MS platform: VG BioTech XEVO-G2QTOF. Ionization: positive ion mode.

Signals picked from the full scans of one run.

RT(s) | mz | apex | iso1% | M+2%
474 | 181.156 | 1.5e2 | - | -
474 | 279.237 | 1.3e2 | - | -
474 | 281.251 | 1.9e2 | - | -
474 | 182.963 | 1.4e2 | - | -
474 | 224.166 | 4.6e2 | - | -
474 | 469.260 | 2.0e2 | - | -
474 | 283.241 | 1.5e2 | - | -
474 | 111.520 | 3.0e2 | - | -
474 | 327.200 | 2.0e2 | - | -
474 | 525.222 | 2.9e2 | - | -
474 | 211.172 | 1.3e2 | - | -
475 | 131.537 | 1.3e2 | - | -
475 | 94.046 | 1.3e2 | - | -
475 | 148.061 | 1.4e2 | - | -
475 | 139.987 | 3.2e2 | - | -
475 | 504.294 | 1.4e2 | - | -
475 | 345.206 | 1.2e2 | - | -
476 | 979.509 | 3.8e2 | 80 | -
476 | 435.252 | 3.7e2 | - | -
476 | 113.019 | 1.6e2 | - | -
476 | 469.251 | 1.4e2 | - | -
476 | 942.543 | 5.7e2 | - | -
476 | 435.258 | 1.7e2 | - | -
476 | 188.956 | 1.5e2 | - | -
476 | 176.089 | 1.2e2 | - | -
478 | 125.096 | 3.1e2 | - | -
478 | 275.608 | 2.9e2 | - | -
478 | 296.123 | 2.6e2 | - | -
478 | 511.231 | 2.5e2 | - | -
478 | 493.255 | 1.8e2 | - | -
479 | 986.593 | 1.9e2 | - | -
479 | 502.323 | 1.5e2 | - | -
479 | 297.117 | 1.4e2 | - | -
479 | 514.313 | 2.1e2 | - | -
479 | 199.167 | 1.4e2 | - | -
480 | 190.955 | 2.0e2 | - | -
480 | 436.263 | 1.2e2 | - | -
480 | 516.342 | 6.1e2 | - | -
480 | 123.082 | 2.2e2 | - | -
480 | 455.282 | 2.1e2 | - | -
480 | 472.295 | 1.7e2 | - | -
480 | 510.250 | 1.5e2 | - | -
480 | 223.988 | 1.3e2 | - | -
480 | 281.247 | 2.5e2 | - | -
480 | 131.533 | 1.3e2 | - | -
481 | 111.521 | 3.0e2 | - | -
481 | 297.242 | 1.7e2 | - | -
481 | 269.213 | 1.5e2 | - | -
481 | 258.632 | 1.3e2 | - | -
481 | 472.311 | 2.8e2 | - | -
481 | 437.276 | 2.6e2 | - | -
481 | 186.958 | 1.6e2 | - | -
481 | 509.246 | 1.4e2 | - | -
481 | 213.185 | 1.3e2 | - | -
481 | 113.101 | 1.7e2 | - | -
481 | 171.149 | 1.7e2 | - | -
481 | 113.018 | 1.8e2 | - | -
481 | 500.338 | 1.3e2 | - | -
481 | 188.958 | 1.3e2 | - | -
482 | 268.184 | 2.3e2 | - | -
482 | 112.521 | 2.0e2 | - | -
482 | 269.207 | 1.7e2 | - | -
482 | 381.082 | 1.4e2 | - | -
482 | 156.992 | 1.4e2 | - | -
482 | 184.988 | 3.5e2 | - | -
482 | 497.271 | 3.2e2 | - | -
482 | 102.034 | 1.7e2 | - | -
482 | 495.259 | 1.3e2 | - | -
482 | 551.217 | 1.2e2 | - | -
482 | 148.060 | 2.1e2 | - | -
482 | 227.202 | 1.6e2 | - | -
482 | 110.020 | 2.3e2 | - | -
482 | 149.930 | 1.7e2 | - | -
482 | 167.998 | 1.2e2 | - | -
483 | 190.957 | 1.6e2 | - | -
483 | 268.173 | 1.3e2 | - | -
483 | 514.321 | 1.3e2 | - | -
483 | 184.980 | 1.7e2 | - | -
483 | 433.238 | 1.2e2 | - | -
483 | 453.276 | 1.6e2 | - | -
483 | 121.064 | 1.3e2 | - | -
483 | 281.248 | 3.4e2 | - | -
484 | 295.227 | 1.7e2 | - | -
484 | 153.128 | 1.5e2 | - | -
484 | 184.083 | 1.9e2 | - | -
484 | 224.163 | 4.8e2 | - | -
484 | 141.982 | 1.7e2 | - | -
484 | 140.995 | 1.6e2 | - | -
484 | 129.126 | 1.3e2 | - | -
484 | 160.098 | 1.2e2 | - | -
485 | 184.986 | 5.5e2 | - | -
485 | 129.129 | 3.6e2 | - | -
485 | 130.050 | 1.5e2 | - | -
485 | 199.168 | 1.4e2 | - | -
488 | 431.221 | 5.9e2 | - | -
488 | 500.337 | 4.3e2 | - | -
488 | 432.229 | 2.7e2 | - | -
488 | 281.245 | 2.1e2 | - | -
488 | 169.978 | 1.7e2 | - | -
488 | 431.228 | 3.6e2 | - | -
488 | 282.599 | 1.9e2 | 50 | -
488 | 401.248 | 1.7e2 | - | -
488 | 491.211 | 1.4e2 | - | -
489 | 90.507 | 4.2e2 | - | -
489 | 139.989 | 2.6e2 | - | -
489 | 469.251 | 1.7e2 | - | -
489 | 142.121 | 1.7e2 | - | -
489 | 515.305 | 1.5e2 | - | -
489 | 413.210 | 1.3e2 | - | -
489 | 451.244 | 4.4e2 | - | -
489 | 267.177 | 4.2e2 | - | -
489 | 493.234 | 2.9e2 | - | -
489 | 473.310 | 1.6e2 | - | -
489 | 141.984 | 1.4e2 | - | -
489 | 523.220 | 1.2e2 | - | -
489 | 454.263 | 2.2e2 | - | -
489 | 269.186 | 2.1e2 | - | -
489 | 436.250 | 1.7e2 | - | -
490 | 454.276 | 3.3e2 | - | -
490 | 487.300 | 2.3e2 | - | -
490 | 407.215 | 1.6e2 | - | -
490 | 500.350 | 1.4e2 | - | -
490 | 469.258 | 2.5e2 | - | -
490 | 498.318 | 2.0e2 | - | -
490 | 223.987 | 1.7e2 | - | -
490 | 335.260 | 1.5e2 | - | -
490 | 91.502 | 1.3e2 | - | -
490 | 514.318 | 7.2e2 | 30 | -
490 | 283.169 | 5.7e2 | - | -
490 | 512.299 | 2.0e2 | - | -
490 | 128.109 | 1.4e2 | - | -
491 | 487.282 | 3.7e2 | - | -
491 | 491.220 | 2.4e2 | - | -
491 | 274.596 | 1.4e2 | - | -
491 | 512.309 | 1.2e2 | - | -
491 | 507.217 | 5.2e2 | 27 | -
491 | 437.269 | 3.8e2 | - | -
491 | 453.266 | 6.1e2 | - | -
491 | 113.018 | 1.9e2 | - | -
491 | 470.265 | 1.2e2 | - | -
491 | 233.189 | 3.1e2 | - | -
491 | 471.284 | 1.4e2 | - | -
491 | 284.175 | 1.2e2 | - | -
492 | 500.308 | 1.7e2 | - | -
492 | 307.227 | 1.4e2 | - | -
492 | 439.286 | 1.2e2 | - | -
492 | 469.285 | 1.2e2 | - | -
492 | 142.124 | 2.5e2 | - | -
492 | 470.297 | 2.0e2 | - | -
492 | 407.222 | 1.9e2 | - | -
492 | 436.269 | 1.3e2 | - | -
492 | 435.258 | 4.8e2 | - | -
492 | 515.331 | 1.9e2 | - | -
492 | 450.235 | 1.6e2 | - | -
492 | 438.265 | 1.6e2 | - | -
492 | 525.243 | 2.6e2 | 48 | -
493 | 149.931 | 2.2e2 | - | -
493 | 163.038 | 2.5e2 | - | -
493 | 295.226 | 1.8e2 | - | -
493 | 498.332 | 1.4e2 | - | -
493 | 486.281 | 4.2e2 | - | -
493 | 223.992 | 1.9e2 | - | -
493 | 91.502 | 1.9e2 | - | -
493 | 279.233 | 1.8e2 | - | -
493 | 113.101 | 1.4e2 | - | -
493 | 415.225 | 1.4e2 | - | -
493 | 486.294 | 1.5e2 | - | -
494 | 265.154 | 2.0e2 | - | -
494 | 190.958 | 1.8e2 | - | -
494 | 130.966 | 1.6e2 | - | -
494 | 140.995 | 1.3e2 | - | -
494 | 158.958 | 2.6e2 | - | -
494 | 335.258 | 1.9e2 | - | -
494 | 251.199 | 1.7e2 | - | -
494 | 267.171 | 1.2e2 | - | -
494 | 483.238 | 5.0e2 | 19 | -
494 | 163.034 | 1.4e2 | - | -
495 | 110.020 | 2.2e2 | - | -
495 | 295.233 | 1.3e2 | - | -
495 | 153.125 | 1.3e2 | - | -
495 | 285.186 | 1.6e2 | - | -
495 | 160.098 | 1.2e2 | - | -
495 | 112.519 | 2.6e2 | - | -
495 | 518.350 | 2.0e2 | - | -
497 | 111.520 | 5.6e2 | - | -
497 | 335.253 | 3.8e2 | - | -
497 | 113.015 | 3.2e2 | - | -
497 | 94.044 | 2.4e2 | - | -
497 | 169.977 | 1.8e2 | - | -
497 | 511.241 | 1.8e2 | - | -
497 | 297.248 | 1.3e2 | - | -
497 | 267.174 | 2.2e2 | - | -
497 | 279.236 | 1.3e2 | - | -
497 | 227.202 | 1.5e2 | - | -
498 | 224.165 | 4.9e2 | - | -
498 | 111.117 | 3.0e2 | - | -
498 | 199.164 | 2.5e2 | - | -
498 | 130.049 | 2.0e2 | - | -
498 | 381.080 | 1.5e2 | - | -
498 | 141.983 | 1.8e2 | - | -
